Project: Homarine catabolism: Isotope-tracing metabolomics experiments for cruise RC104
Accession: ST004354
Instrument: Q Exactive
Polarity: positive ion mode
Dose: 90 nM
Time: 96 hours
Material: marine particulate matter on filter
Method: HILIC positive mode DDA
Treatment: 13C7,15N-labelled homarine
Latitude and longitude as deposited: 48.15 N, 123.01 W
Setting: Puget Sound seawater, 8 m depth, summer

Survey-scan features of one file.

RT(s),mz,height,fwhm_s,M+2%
389,137.6374,2.1e4,10,-
389,298.1506,1.6e4,17,-
389,244.2632,1.4e4,25,-
389,134.0964,1.4e4,12,-
389,68.0501,1.2e4,21,-
389,176.1433,1.1e4,40,-
390,82.0531,1.3e4,27,-
390,220.1178,1.1e4,32,-
392,143.0272,1.5e4,18,-
392,208.1331,1.4e4,21,-
392,269.1606,1.3e4,19,-
392,95.0492,1.3e4,17,-
392,93.0219,1.2e4,25,-
392,371.3264,9.2e3,67,-
393,103.0546,4.8e4,21,-
393,158.0446,1.9e4,22,-
393,210.0500,1.3e4,22,-
393,167.0833,1.1e4,17,-
393,306.1809,1.0e4,24,-
395,315.3003,1.6e4,61,-
395,173.1298,1.2e4,12,-
395,170.1174,1.1e4,63,-
395,165.1386,1.1e4,38,-
395,172.1331,1.1e4,20,-
395,168.1230,1.0e4,9,-
395,324.2166,9.8e3,42,-
395,99.0921,9.4e3,24,-
395,89.0602,8.9e3,58,-
396,138.0853,1.6e4,11,-
396,197.1284,1.3e4,34,-
396,192.1229,1.2e4,25,-
396,344.2985,9.2e3,30,-
396,227.1388,8.8e3,56,-
396,183.0727,8.7e3,7,-
396,229.1909,8.7e3,21,-
397,128.1310,3.4e4,27,-
397,192.1746,1.3e4,9,-
397,376.1961,1.1e4,14,-
397,138.0731,1.0e4,7,-
397,149.0597,9.9e3,35,-
397,88.0510,9.8e3,14,-
399,330.0594,3.5e4,30,-
399,84.0579,2.3e4,11,-
399,105.0701,1.2e4,21,-
399,177.0545,1.2e4,67,-
399,128.0707,1.0e4,25,-
400,210.1335,1.3e4,22,-
401,205.1182,1.4e4,54,-
401,392.2871,1.1e4,41,-
401,224.1643,1.0e4,48,-
401,198.1124,8.6e3,17,-
406,100.1124,4.2e4,52,-
406,142.0517,1.9e4,16,-
406,95.0494,1.3e4,20,-
407,142.0863,2.4e4,31,-
409,193.1335,1.3e4,55,-
410,84.0579,2.0e4,8,-
412,131.0816,3.5e4,20,-
412,165.0757,1.8e4,27,-
413,188.0916,2.1e4,33,-
414,160.0244,1.3e4,10,-
416,205.0083,1.7e4,42,-
416,210.1348,9.1e3,24,-
417,94.5459,4.8e4,21,-
417,225.2072,4.4e4,142,-
417,142.0517,2.3e4,11,-
417,230.0592,1.9e4,49,-
417,158.0811,1.3e4,72,-
417,140.0431,9.3e3,20,-
419,110.0351,3.8e4,20,-
419,136.6316,1.4e4,24,-
419,137.4616,1.2e4,20,-
420,198.0985,4.7e4,24,-
420,131.1624,2.0e4,33,-
420,154.0722,1.8e4,18,-
420,160.0246,1.7e4,14,-
421,295.0659,3.6e4,16,-
421,95.0493,1.6e4,18,-
421,278.1166,9.0e3,34,-
423,183.1006,4.5e4,27,-
423,240.1089,3.4e4,24,-
423,119.0354,2.5e4,23,-
423,195.0989,1.1e4,33,-
423,217.0127,8.9e3,24,-
424,175.0016,6.7e4,24,-
424,84.0578,2.2e4,13,-
424,181.0095,1.4e4,20,-
424,200.0541,1.3e4,25,-
424,141.1133,1.2e4,72,-
424,208.0637,1.1e4,33,-
426,197.9807,3.0e4,32,-
426,140.0495,2.3e4,24,-
426,175.9987,1.6e4,28,-
426,94.0404,1.3e4,27,-
426,253.1180,1.3e4,56,-
426,137.0752,1.0e4,24,-
426,165.0637,1.0e4,9,-
426,100.0525,9.6e3,12,-
427,94.5461,4.9e4,26,-
427,364.1360,1.8e4,17,-
427,60.0580,9.8e3,16,-
427,257.0051,8.8e3,35,-
429,157.0832,7.6e4,18,-
429,113.0541,3.4e4,21,-
429,455.1880,1.5e4,14,-
429,147.0875,1.1e4,17,-
429,196.0803,8.9e3,55,-
431,162.1123,3.3e4,11,-
431,169.1527,1.0e4,30,-
431,215.9787,9.5e3,17,-
433,98.9845,5.0e4,38,-
433,113.0477,3.0e4,17,-
433,258.0391,1.7e4,31,-
433,250.0795,1.5e4,20,-
433,116.1072,1.1e4,30,-
433,124.0951,9.0e3,11,-
434,120.1020,5.3e4,18,-
434,127.0155,9.6e3,30,-
434,149.0134,8.7e3,15,-
436,263.1110,3.0e4,13,-
436,223.0339,2.0e4,23,-
436,222.1487,1.2e4,30,-
436,213.0942,1.2e4,21,-
436,135.1016,9.7e3,59,-
436,240.1704,8.7e3,40,-
437,361.1600,5.4e4,23,-
437,109.0763,4.0e4,24,-
437,145.0988,2.7e4,20,-
437,111.0393,1.6e4,49,-
438,128.0697,7.4e4,19,-
438,143.1542,1.8e4,60,-
438,125.0710,1.3e4,51,-
438,165.0631,1.2e4,18,-
438,387.2708,1.1e4,19,-
438,112.0759,9.8e3,11,-
438,219.1701,9.2e3,14,-
438,206.0249,9.1e3,45,-
438,400.2438,9.1e3,21,-
438,196.0637,8.7e3,18,-
438,157.1699,8.5e3,63,-
440,148.0967,2.1e4,23,-
440,140.0106,2.0e4,31,-
440,172.0967,1.7e4,81,-
440,338.1598,1.6e4,26,-
440,168.0253,1.3e4,13,-
440,180.1018,1.1e4,45,-
440,206.0456,9.6e3,15,-
440,242.1577,9.4e3,17,-
440,126.0774,9.2e3,17,-
441,139.0520,3.9e4,7,-
441,213.1233,3.8e4,10,-
441,156.9905,2.8e4,57,-
441,340.1546,2.6e4,22,-
441,73.0766,2.1e4,12,-
441,85.0514,1.7e4,22,-
441,158.9860,1.6e4,22,-
441,195.1226,1.5e4,21,-
441,258.1082,1.2e4,23,-
441,198.1124,1.0e4,40,-
441,102.0665,9.7e3,6,-
443,208.0967,3.4e4,23,-
443,236.1642,3.2e4,17,-
443,229.1215,1.9e4,21,-
443,150.1124,1.6e4,12,-
443,175.1076,1.3e4,22,-
444,128.9535,6.6e4,84,-
444,251.1024,5.2e4,23,-
444,151.1440,4.9e4,11,-
444,127.0867,1.1e4,71,-
444,224.1643,1.1e4,7,-
444,212.0738,8.5e3,60,-
445,162.1123,4.9e4,14,-
445,77.0733,3.6e4,15,-
445,144.9273,2.2e4,22,-
445,194.0811,2.0e4,17,-
445,347.1809,2.0e4,29,-
445,104.1073,1.8e4,21,-
445,286.3940,1.5e4,16,-
445,283.9023,1.4e4,26,-
445,213.0942,1.3e4,8,-
445,142.1226,1.1e4,60,-
445,225.1232,1.0e4,28,-
445,222.1122,9.3e3,12,-
447,270.1207,3.5e4,21,-
447,226.1071,3.5e4,18,-
447,241.0816,1.9e4,23,-
447,226.0707,1.3e4,12,-
447,187.1440,1.2e4,52,-
447,144.1382,1.1e4,67,-
447,226.1310,1.1e4,26,-
447,138.0661,1.0e4,15,-
447,95.5459,9.9e3,27,-
448,158.0941,4.5e4,19,-
448,269.1130,2.5e4,21,-
448,311.1403,2.3e4,23,-
448,133.0989,2.0e4,26,-
448,211.1075,1.9e4,17,-
448,237.9872,1.4e4,13,-
448,215.0887,1.4e4,63,-
448,244.1112,1.1e4,20,-
